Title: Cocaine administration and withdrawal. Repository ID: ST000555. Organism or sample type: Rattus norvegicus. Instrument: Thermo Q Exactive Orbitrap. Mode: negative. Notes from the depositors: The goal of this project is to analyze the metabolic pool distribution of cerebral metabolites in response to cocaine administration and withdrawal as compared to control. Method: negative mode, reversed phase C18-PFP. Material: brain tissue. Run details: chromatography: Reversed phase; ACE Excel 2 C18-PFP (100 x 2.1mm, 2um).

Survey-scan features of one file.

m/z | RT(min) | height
487.3 | 5.66 | 6.1e3
988.6 | 5.66 | 5.9e3
400.8 | 5.66 | 5.9e3
280.4 | 5.66 | 5.7e3
996.1 | 5.66 | 5.6e3
978.5 | 5.66 | 3.2e4
855.6 | 5.66 | 1.7e4
666.3 | 5.66 | 1.4e4
621.6 | 5.66 | 1.3e4
638.9 | 5.66 | 1.2e4
410.4 | 5.66 | 1.1e4
714.0 | 5.66 | 1.1e4
829.5 | 5.66 | 1.0e4
682.4 | 5.66 | 9.6e3
429.1 | 5.66 | 9.3e3
680.9 | 5.66 | 9.3e3
822.8 | 5.66 | 8.8e3
437.6 | 5.66 | 7.9e3
982.7 | 5.66 | 7.3e3
865.4 | 5.66 | 7.3e3
306.4 | 5.66 | 6.7e3
625.5 | 5.66 | 5.7e3
915.3 | 5.67 | 2.0e4
690.8 | 5.67 | 1.5e4
538.3 | 5.67 | 1.5e4
994.0 | 5.67 | 1.4e4
784.5 | 5.67 | 1.2e4
984.5 | 5.67 | 8.9e3
966.3 | 5.67 | 8.8e3
720.3 | 5.67 | 6.8e3
548.0 | 5.67 | 6.5e3
835.5 | 5.68 | 2.5e4
379.4 | 5.68 | 1.8e4
619.6 | 5.68 | 1.7e4
714.6 | 5.68 | 1.1e4
411.4 | 5.68 | 9.6e3
357.5 | 5.68 | 8.6e3
588.3 | 5.68 | 7.4e3
807.9 | 5.68 | 6.5e3
355.3 | 5.68 | 5.9e3
415.1 | 5.68 | 2.1e4
955.6 | 5.68 | 2.0e4
882.4 | 5.68 | 1.3e4
987.7 | 5.68 | 1.2e4
706.2 | 5.68 | 1.2e4
919.7 | 5.68 | 1.2e4
819.7 | 5.68 | 1.0e4
293.3 | 5.68 | 9.6e3
356.2 | 5.68 | 8.3e3
342.7 | 5.68 | 7.6e3
818.1 | 5.68 | 7.2e3
806.9 | 5.68 | 6.8e3
934.8 | 5.68 | 5.9e3
796.2 | 5.69 | 3.2e4
664.9 | 5.69 | 2.7e4
336.5 | 5.69 | 2.4e4
594.0 | 5.69 | 2.3e4
184.1 | 5.69 | 1.8e4
580.1 | 5.69 | 1.5e4
731.5 | 5.69 | 1.4e4
961.4 | 5.69 | 1.2e4
632.1 | 5.69 | 1.1e4
742.7 | 5.69 | 6.7e3
399.3 | 5.69 | 6.1e3
985.3 | 5.70 | 1.3e4
918.8 | 5.70 | 1.1e4
706.6 | 5.70 | 9.7e3
356.6 | 5.70 | 9.1e3
992.9 | 5.70 | 8.7e3
607.0 | 5.70 | 7.8e3
744.2 | 5.70 | 7.4e3
245.3 | 5.70 | 6.3e3
746.1 | 5.70 | 5.6e3
899.5 | 5.71 | 2.0e4
921.3 | 5.71 | 1.8e4
607.5 | 5.71 | 1.7e4
954.5 | 5.71 | 1.4e4
759.0 | 5.71 | 1.4e4
337.4 | 5.71 | 1.2e4
251.2 | 5.71 | 1.2e4
995.5 | 5.71 | 1.1e4
960.9 | 5.71 | 1.0e4
934.1 | 5.71 | 9.1e3
818.8 | 5.71 | 9.0e3
973.6 | 5.71 | 8.6e3
507.6 | 5.71 | 5.8e3
858.5 | 5.71 | 3.1e4
964.6 | 5.71 | 2.8e4
938.6 | 5.71 | 1.2e4
925.7 | 5.71 | 9.7e3
716.5 | 5.71 | 8.3e3
880.4 | 5.71 | 8.1e3
823.6 | 5.71 | 7.9e3
756.5 | 5.71 | 5.8e3
677.4 | 5.71 | 5.5e3
583.9 | 5.72 | 3.5e4
957.7 | 5.72 | 2.3e4
870.7 | 5.72 | 1.9e4
300.3 | 5.72 | 1.6e4
395.4 | 5.72 | 1.2e4
